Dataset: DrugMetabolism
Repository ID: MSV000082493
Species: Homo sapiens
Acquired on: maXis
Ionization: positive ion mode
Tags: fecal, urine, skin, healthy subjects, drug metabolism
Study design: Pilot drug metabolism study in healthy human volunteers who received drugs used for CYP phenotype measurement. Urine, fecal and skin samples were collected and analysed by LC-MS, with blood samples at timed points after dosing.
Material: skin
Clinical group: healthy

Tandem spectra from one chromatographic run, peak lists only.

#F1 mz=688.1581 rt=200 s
80.0498; 11%
87.0379; 12%
89.0543; 49%
102.0616; 27%
117.0851; 12%
124.0775; 16%
133.0827; 100%
155.0969; 22%
168.1037; 13%
177.1113; 48%
199.1250; 20%
221.1361; 24%
243.1496; 12%
265.1630; 16%

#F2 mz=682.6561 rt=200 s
80.0479; 12%
87.0387; 9%
124.0794; 10%
133.0802; 16%
137.0903; 8%
144.0738; 16%
177.1100; 17%
221.1396; 23%
287.1683; 9%
337.1024; 71%
365.1371; 100%
366.1396; 35%
483.2781; 9%
680.8734; 10%

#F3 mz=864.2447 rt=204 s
89.0547; 38%
102.0600; 41%
117.0846; 17%
133.0822; 79%
155.0963; 19%
177.1120; 79%
178.1139; 19%
199.1234; 38%
212.1310; 22%
221.1341; 52%
265.1625; 21%
641.2193; 16%
861.7964; 20%
864.2352; 100%

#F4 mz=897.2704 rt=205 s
81.0290; 24%
133.0832; 85%
155.0981; 39%
166.0877; 24%
177.1081; 54%
199.1218; 19%
221.1363; 55%
265.1523; 19%
309.1879; 29%
435.7429; 22%
460.7691; 19%
777.4119; 19%
895.7616; 27%
897.2609; 100%

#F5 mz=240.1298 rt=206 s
105.0286; 19%
117.0865; 11%
123.0397; 3%
163.0726; 100%
164.0756; 8%

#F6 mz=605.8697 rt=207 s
80.0489; 23%
89.0545; 80%
102.0624; 34%
124.0762; 38%
133.0813; 86%
144.0740; 31%
155.0948; 30%
166.0887; 32%
168.1028; 26%
177.1094; 86%
199.1238; 28%
261.1071; 34%
365.1346; 100%
366.1422; 28%

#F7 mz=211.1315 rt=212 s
81.0291; 14%
105.0290; 43%
133.0976; 7%
135.0777; 7%
135.1151; 8%
147.1267; 9%
149.0209; 9%
149.0561; 100%
165.1247; 10%
187.0665; 7%
191.0690; 7%
193.1247; 37%
195.1362; 7%
211.1285; 59%

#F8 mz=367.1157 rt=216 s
127.0714; 3%
141.0138; 4%
154.1125; 4%
169.0103; 4%
180.9859; 4%
198.9981; 3%
237.0540; 4%
243.1064; 6%
317.0640; 3%
322.1092; 3%
351.2247; 4%
365.1365; 100%
365.2125; 18%
367.1146; 65%

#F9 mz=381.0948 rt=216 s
131.0446; 4%
153.0070; 3%
183.0967; 3%
223.1318; 4%
228.9474; 3%
233.0756; 32%
240.1605; 5%
247.1801; 4%
267.1230; 3%
287.1019; 3%
360.6758; 4%
379.1720; 6%
379.2058; 8%
381.0940; 100%

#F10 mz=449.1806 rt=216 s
133.0617; 10%
193.1267; 3%
227.1248; 2%
241.1416; 7%
245.1362; 3%
249.1490; 2%
276.2011; 3%
333.0940; 4%
351.2213; 2%
429.2554; 4%
430.2599; 2%
431.2111; 2%
447.2345; 6%
449.1783; 100%

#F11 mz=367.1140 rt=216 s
191.1073; 3%
201.0575; 2%
222.1433; 3%
229.1552; 4%
263.1039; 3%
266.1058; 2%
289.1354; 3%
293.2104; 3%
305.1496; 2%
348.1782; 2%
365.1377; 100%
365.1828; 9%
365.2235; 3%
367.1162; 14%

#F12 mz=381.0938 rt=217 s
95.0809; 7%
141.1203; 5%
145.0956; 5%
155.0981; 5%
233.0780; 31%
234.0809; 10%
254.1274; 5%
311.0947; 6%
315.9915; 5%
346.2434; 10%
374.2202; 6%
379.1736; 5%
379.2103; 14%
381.0941; 100%

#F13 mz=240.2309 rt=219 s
105.0280; 13%
107.0820; 7%
117.0884; 5%
145.0617; 4%
149.0594; 5%
163.0736; 32%
165.0778; 5%
177.1593; 5%
192.1000; 4%
211.1371; 4%
218.1013; 4%
220.2588; 4%
223.1696; 5%
240.2307; 100%

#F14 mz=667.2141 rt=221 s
335.1903; 5%
335.2245; 3%
337.1046; 55%
338.1084; 9%
338.2046; 4%
351.2095; 5%
353.0992; 100%
353.1978; 4%
354.1009; 30%
355.1007; 8%
663.4056; 3%
665.3353; 2%
665.3818; 4%
665.4388; 8%

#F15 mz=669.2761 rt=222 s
227.1412; 9%
337.1056; 39%
338.1094; 12%
339.1096; 8%
353.0996; 49%
353.1917; 9%
353.2318; 13%
354.0996; 24%
355.0971; 11%
489.2055; 9%
609.2500; 31%
610.2452; 12%
667.3245; 13%
669.2751; 100%

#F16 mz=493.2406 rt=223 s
107.0855; 3%
119.0786; 3%
125.0926; 4%
153.0931; 3%
162.1327; 3%
210.0897; 3%
264.1452; 3%
287.0605; 4%
291.1906; 4%
417.2610; 4%
490.2714; 7%
491.2162; 4%
491.2978; 22%
493.2392; 100%

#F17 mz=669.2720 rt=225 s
274.2735; 4%
335.2148; 6%
336.2216; 5%
337.1041; 49%
338.1102; 11%
353.1004; 36%
354.1002; 5%
549.2335; 12%
550.2397; 6%
609.2493; 26%
610.2504; 15%
666.4449; 6%
667.3773; 5%
669.2717; 100%

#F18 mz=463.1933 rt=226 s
97.0869; 2%
213.0396; 2%
218.1117; 2%
233.0774; 2%
347.1110; 4%
386.9690; 2%
399.1096; 3%
419.2545; 2%
441.1872; 3%
460.3249; 2%
461.1719; 3%
461.2216; 4%
461.2805; 9%
463.1940; 100%

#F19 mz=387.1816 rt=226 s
105.0667; 100%
121.0592; 17%
165.0720; 8%
200.0822; 10%
213.1199; 8%
222.1144; 11%
251.1263; 8%
290.0817; 8%
291.6831; 10%
316.1178; 12%
351.2509; 8%
378.7462; 10%
385.2502; 10%
387.1777; 20%

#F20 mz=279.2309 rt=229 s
81.0667; 9%
95.0784; 16%
97.0953; 8%
109.0939; 10%
135.1199; 8%
153.1210; 10%
195.1398; 10%
219.2053; 14%
233.2305; 8%
234.2342; 10%
243.2119; 13%
261.2192; 19%
277.1773; 7%
279.2304; 100%

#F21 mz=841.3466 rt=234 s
188.1098; 3%
339.1962; 4%
419.2278; 3%
467.2401; 5%
505.1826; 3%
526.3034; 3%
721.3065; 8%
781.3206; 25%
782.3345; 9%
783.3094; 4%
837.5084; 7%
839.4641; 3%
839.5239; 3%
841.3464; 100%

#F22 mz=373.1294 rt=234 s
97.0951; 11%
155.1043; 16%
176.0909; 9%
251.1380; 10%
257.0791; 11%
291.1680; 9%
317.1805; 11%
325.0671; 12%
343.0788; 44%
358.1026; 21%
370.7328; 10%
371.2354; 29%
371.2748; 40%
373.1322; 100%

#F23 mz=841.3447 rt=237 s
229.1291; 2%
279.1772; 2%
399.2146; 2%
481.2226; 2%
601.2700; 4%
661.2904; 3%
721.2935; 4%
722.3057; 2%
781.2629; 2%
781.3286; 17%
782.3240; 5%
783.3642; 2%
839.5387; 1%
841.3461; 100%

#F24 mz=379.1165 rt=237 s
149.1462; 4%
165.1076; 4%
175.0221; 6%
175.1417; 4%
222.0961; 5%
257.1550; 4%
265.1424; 6%
305.1737; 9%
332.2164; 6%
337.2337; 4%
343.2060; 5%
377.1914; 5%
377.2340; 8%
379.1161; 100%

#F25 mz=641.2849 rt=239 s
177.1134; 8%
207.1722; 7%
227.0670; 12%
245.0648; 9%
279.2337; 7%
331.1878; 8%
337.0918; 10%
349.2029; 8%
453.1902; 16%
454.1752; 8%
471.1983; 13%
638.4313; 8%
639.3443; 28%
641.2848; 100%

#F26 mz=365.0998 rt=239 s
149.0585; 1%
151.0988; 2%
152.9936; 2%
180.9853; 7%
198.9965; 1%
237.0347; 2%
241.1443; 2%
255.0662; 2%
321.1485; 1%
321.2090; 2%
349.1924; 1%
363.1762; 3%
363.2149; 4%
365.1013; 100%

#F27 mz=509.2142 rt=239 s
133.0822; 3%
133.0980; 4%
148.0794; 3%
209.1491; 3%
227.1307; 3%
299.2033; 4%
379.1901; 4%
469.7221; 3%
506.3129; 6%
506.3568; 4%
507.2100; 5%
507.2878; 6%
507.3304; 13%
509.2159; 100%

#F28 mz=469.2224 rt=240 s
111.1236; 12%
149.0561; 32%
195.1695; 11%
259.1302; 100%
261.1152; 20%
261.2260; 12%
277.1384; 15%
303.1564; 98%
304.1667; 29%
435.3210; 16%
443.1722; 15%
467.2542; 32%
467.2890; 12%
467.3481; 21%

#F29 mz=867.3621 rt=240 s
233.1334; 2%
245.1328; 2%
268.2602; 3%
437.1957; 11%
453.1653; 8%
454.1870; 3%
551.2624; 3%
567.2618; 2%
747.3168; 5%
748.3054; 2%
807.3441; 18%
808.3439; 5%
863.5762; 2%
867.3613; 100%

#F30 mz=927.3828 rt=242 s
173.0899; 1%
305.1874; 2%
365.2057; 2%
507.2411; 1%
613.2921; 1%
627.2829; 2%
747.3062; 1%
807.3464; 4%
808.3474; 1%
867.3613; 13%
868.3669; 4%
869.3730; 3%
925.5673; 2%
927.3810; 100%
